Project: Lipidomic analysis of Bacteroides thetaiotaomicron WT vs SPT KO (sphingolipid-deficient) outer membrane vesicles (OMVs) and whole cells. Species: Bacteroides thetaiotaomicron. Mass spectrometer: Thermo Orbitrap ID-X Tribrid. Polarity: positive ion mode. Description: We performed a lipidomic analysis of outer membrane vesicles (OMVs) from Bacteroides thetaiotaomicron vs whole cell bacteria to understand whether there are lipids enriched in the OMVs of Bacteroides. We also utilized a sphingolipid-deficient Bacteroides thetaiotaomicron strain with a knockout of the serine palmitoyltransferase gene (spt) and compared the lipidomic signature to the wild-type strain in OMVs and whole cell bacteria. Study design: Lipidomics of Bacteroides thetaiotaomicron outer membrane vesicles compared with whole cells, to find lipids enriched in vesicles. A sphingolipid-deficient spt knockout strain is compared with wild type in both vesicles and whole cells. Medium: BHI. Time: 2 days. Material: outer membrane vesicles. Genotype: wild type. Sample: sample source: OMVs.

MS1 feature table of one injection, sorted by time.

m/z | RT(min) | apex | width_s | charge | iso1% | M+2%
529.373 | 4.54 | 8.9e4 | 2 | 1 | 34 | -
646.539 | 4.54 | 5.4e4 | 2 | - | - | -
399.218 | 4.54 | 5.7e4 | 2 | - | - | -
530.231 | 4.54 | 5.1e4 | 3 | - | - | -
790.553 | 4.54 | 5.0e4 | 3 | - | - | -
702.500 | 4.55 | 3.3e5 | 2 | 1 | 37 | 11
400.274 | 4.55 | 1.8e5 | 3 | 1 | 25 | -
280.300 | 4.55 | 1.7e5 | 4 | 1 | 22 | -
377.236 | 4.55 | 1.3e5 | 2 | - | - | -
746.526 | 4.55 | 1.3e5 | 3 | 1 | 38 | -
468.261 | 4.55 | 1.2e5 | 3 | 1 | 28 | -
733.560 | 4.55 | 6.2e4 | 3 | - | - | -
365.194 | 4.55 | 5.6e4 | 2 | - | - | -
414.290 | 4.56 | 1.3e5 | 3 | 1 | 19 | -
254.284 | 4.56 | 6.5e4 | 3 | - | - | -
426.306 | 4.56 | 5.2e4 | 3 | - | - | -
544.247 | 4.56 | 5.3e4 | 3 | - | - | -
317.320 | 4.56 | 5.2e4 | 3 | - | - | -
651.601 | 4.57 | 1.8e5 | 2 | 1 | 33 | -
300.326 | 4.57 | 1.0e5 | 4 | - | - | -
360.363 | 4.57 | 6.2e4 | 2 | - | - | -
251.047 | 4.59 | 2.4e5 | 2 | - | - | -
311.294 | 4.60 | 1.9e5 | 3 | 1 | 22 | -
399.272 | 4.60 | 1.3e5 | 2 | - | - | -
358.332 | 4.61 | 1.7e5 | 3 | 1 | 22 | -
398.363 | 4.62 | 2.4e5 | 3 | 1 | 24 | -
338.315 | 4.62 | 5.3e4 | 2 | - | - | -
350.303 | 4.63 | 8.0e4 | 4 | - | - | -
408.332 | 4.63 | 5.8e4 | 7 | - | - | -
416.374 | 4.64 | 8.4e4 | 3 | 1 | 33 | -
352.282 | 4.64 | 5.9e4 | 2 | - | - | -
278.248 | 4.65 | 5.3e4 | 6 | - | - | -
325.235 | 4.66 | 2.7e5 | 3 | 1 | 18 | -
820.600 | 4.66 | 7.1e4 | 2 | 1 | 41 | -
328.321 | 4.66 | 1.9e5 | 5 | 1 | 21 | -
776.574 | 4.66 | 1.2e5 | 3 | 1 | 37 | -
372.347 | 4.66 | 1.0e5 | 3 | 1 | 28 | -
688.521 | 4.67 | 3.4e5 | 3 | 1 | 38 | 9
732.547 | 4.67 | 2.3e5 | 3 | 1 | 39 | 9
589.328 | 4.67 | 2.2e5 | 3 | 1 | 48 | -
